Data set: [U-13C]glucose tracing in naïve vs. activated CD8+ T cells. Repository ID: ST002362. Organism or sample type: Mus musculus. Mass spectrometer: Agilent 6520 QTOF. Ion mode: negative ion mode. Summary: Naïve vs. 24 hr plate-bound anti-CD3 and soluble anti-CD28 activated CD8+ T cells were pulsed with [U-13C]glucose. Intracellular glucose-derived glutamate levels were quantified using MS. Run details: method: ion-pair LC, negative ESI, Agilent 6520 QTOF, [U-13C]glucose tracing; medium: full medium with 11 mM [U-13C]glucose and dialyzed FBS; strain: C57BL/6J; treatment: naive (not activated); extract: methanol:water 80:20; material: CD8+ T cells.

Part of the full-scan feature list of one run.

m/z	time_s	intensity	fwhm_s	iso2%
363.010	162	1.4e3	19	-
463.017	162	1.2e3	16	-
278.999	162	1.2e3	2	-
531.010	162	1.1e3	15	-
305.012	162	1.4e3	2	-
329.001	162	1.3e3	5	-
483.018	162	1.1e3	19	-
437.019	162	1.5e3	3	-
485.023	162	1.1e3	2	-
373.008	163	2.3e3	23	-
301.010	163	1.5e3	3	-
251.003	163	1.2e3	3	-
303.005	163	1.1e3	1	-
389.011	163	1.1e3	2	-
253.002	163	1.3e3	4	-
287.001	163	1.4e3	3	-
485.015	163	1.1e3	7	-
381.009	163	1.3e3	3	-
403.012	163	1.1e3	3	-
467.012	163	1.1e3	4	-
359.004	164	1.9e3	24	-
375.006	164	1.6e3	5	-
445.007	164	1.1e3	5	-
301.004	164	1.6e3	3	-
433.017	164	1.4e3	14	-
263.000	164	1.3e3	5	-
307.003	164	1.6e3	9	-
409.006	164	1.5e3	3	-
335.005	164	1.4e3	17	-
385.008	164	1.2e3	4	-
212.994	164	1.1e3	2	-
313.006	164	1.1e3	7	-
273.015	164	1.6e3	22	-
317.005	164	1.3e3	11	-
469.021	164	1.3e3	3	-
443.011	164	1.1e3	14	-
230.998	165	1.4e3	12	-
281.002	165	1.3e3	2	-
465.017	165	1.2e3	20	-
218.993	165	1.6e3	5	-
333.012	165	1.3e3	4	-
315.007	165	1.2e3	3	-
176.999	165	2.9e3	10	-
129.019	165	1.3e3	17	-
315.003	165	1.3e3	3	-
303.009	165	1.2e3	5	-
187.046	165	1.2e3	6	-
251.007	165	1.1e3	2	-
415.016	165	1.1e3	4	-
180.988	165	2.0e3	7	-
405.013	165	1.6e3	10	-
327.001	165	1.6e3	15	-
331.001	165	1.5e3	5	-
289.008	165	1.4e3	9	-
264.996	166	1.9e3	20	-
287.003	166	1.4e3	1	-
381.003	166	1.4e3	1	-
162.997	166	1.3e3	12	-
168.995	166	1.2e3	28	-
403.016	166	1.1e3	4	-
225.004	166	1.2e3	6	-
339.007	166	1.9e3	9	-
411.007	166	1.4e3	6	-
451.018	166	1.2e3	10	-
251.003	167	1.3e3	4	-
267.005	167	1.1e3	3	-
230.996	167	1.6e3	5	-
278.994	167	1.6e3	5	-
383.011	167	1.4e3	9	-
353.015	167	1.2e3	7	-
347.003	167	1.2e3	6	-
274.998	167	1.2e3	2	-
447.018	167	1.1e3	16	-
381.008	167	1.3e3	3	-
252.997	167	1.2e3	5	-
367.012	167	1.2e3	4	-
294.997	167	1.4e3	3	-
413.011	167	1.3e3	25	-
419.020	167	1.3e3	3	-
395.013	167	1.3e3	2	-
421.014	167	1.2e3	7	-
239.000	167	1.2e3	6	-
455.013	168	1.4e3	10	-
331.000	168	1.4e3	1	-
274.995	168	1.3e3	2	-
475.015	168	1.3e3	34	-
453.016	168	1.2e3	13	-
481.008	168	1.2e3	6	-
236.995	168	1.2e3	2	-
385.005	168	1.2e3	3	-
212.994	168	1.1e3	5	-
285.003	168	1.1e3	16	-
335.008	169	1.4e3	10	-
519.022	169	1.2e3	46	-
337.012	169	1.3e3	3	-
383.017	169	1.2e3	8	-
417.014	169	1.4e3	29	-
287.005	169	1.2e3	5	-
303.005	169	1.1e3	2	-
469.017	169	1.4e3	14	-
455.016	169	1.3e3	3	-
357.006	170	1.7e3	3	-
278.997	170	1.4e3	2	-
311.004	170	1.2e3	10	-
489.014	170	1.1e3	8	-
369.006	170	1.4e3	8	-
313.001	170	1.4e3	7	-
262.998	170	1.3e3	2	-
331.005	170	1.2e3	3	-
409.007	170	1.4e3	3	-
377.007	170	1.3e3	9	-
407.008	170	1.2e3	5	-
218.993	170	1.7e3	14	-
134.894	170	1.3e3	19	-
455.012	171	1.7e3	6	-
301.009	171	1.5e3	16	-
437.012	171	1.5e3	2	-
351.006	171	1.8e3	24	-
367.007	171	1.2e3	4	-
397.007	171	1.1e3	5	-
505.017	171	1.1e3	21	-
305.010	171	1.5e3	9	-
256.999	171	1.3e3	15	-
268.999	171	1.8e3	33	-
317.004	171	1.7e3	13	-
280.998	172	1.5e3	4	-
345.004	172	1.4e3	8	-
487.018	172	1.4e3	52	-
307.007	172	1.4e3	4	-
425.011	172	1.2e3	8	-
429.011	172	1.1e3	12	-
276.999	172	2.4e3	30	-
180.987	172	1.8e3	4	-
393.006	172	1.6e3	10	-
421.015	172	1.3e3	8	-
236.996	172	1.3e3	6	-
223.010	172	1.2e3	5	-
225.003	172	1.2e3	3	-
252.999	172	1.1e3	10	-
381.009	172	1.3e3	4	-
247.001	172	1.7e3	22	-
278.993	172	1.5e3	4	-
187.045	172	1.1e3	3	-
467.013	172	1.2e3	6	-
303.009	172	1.2e3	3	-
415.015	173	1.3e3	3	-
385.010	173	1.2e3	7	-
263.001	173	1.3e3	8	-
250.999	173	1.2e3	3	-
223.007	173	1.2e3	3	-
449.016	173	1.2e3	11	-
383.009	173	1.1e3	2	-
327.002	173	1.4e3	3	-
401.013	173	1.7e3	17	-
413.012	173	1.4e3	25	-
399.013	173	1.3e3	7	-
355.012	174	2.0e3	23	-
439.012	174	1.5e3	5	-
433.012	174	1.3e3	1	-
283.005	174	1.2e3	7	-
469.017	174	1.3e3	5	-
397.007	174	1.3e3	3	-
269.002	174	1.5e3	2	-
417.011	174	1.3e3	3	-
267.004	174	1.3e3	21	-
319.003	175	1.7e3	11	-
307.003	175	1.5e3	2	-
317.007	175	1.4e3	2	-
289.006	175	1.2e3	4	-
359.005	175	1.7e3	2	-
118.992	175	1.5e3	27	-
287.005	175	1.4e3	3	-
281.002	175	1.3e3	4	-
333.011	175	1.3e3	6	-
321.009	175	1.5e3	26	-
411.009	175	1.2e3	4	-
369.008	175	1.4e3	8	-
345.007	175	1.3e3	8	-
481.013	175	1.2e3	6	-
303.004	175	1.1e3	3	-
180.989	176	1.9e3	13	-
223.011	176	1.3e3	2	-
257.003	176	1.2e3	2	-
403.013	176	1.2e3	7	-
225.003	176	1.2e3	9	-
283.009	176	1.2e3	5	-
228.997	176	1.3e3	25	-
343.008	176	2.1e3	3	-
367.011	176	1.3e3	7	-
399.016	176	1.3e3	2	-
427.012	176	1.2e3	26	-
455.013	177	1.7e3	14	-
307.006	177	1.5e3	4	-
313.001	177	1.3e3	1	-
347.003	177	1.2e3	9	-
407.012	177	1.2e3	6	-
339.008	177	1.6e3	13	-
359.003	177	1.6e3	6	-
294.999	177	1.5e3	12	-
289.006	177	1.4e3	4	-
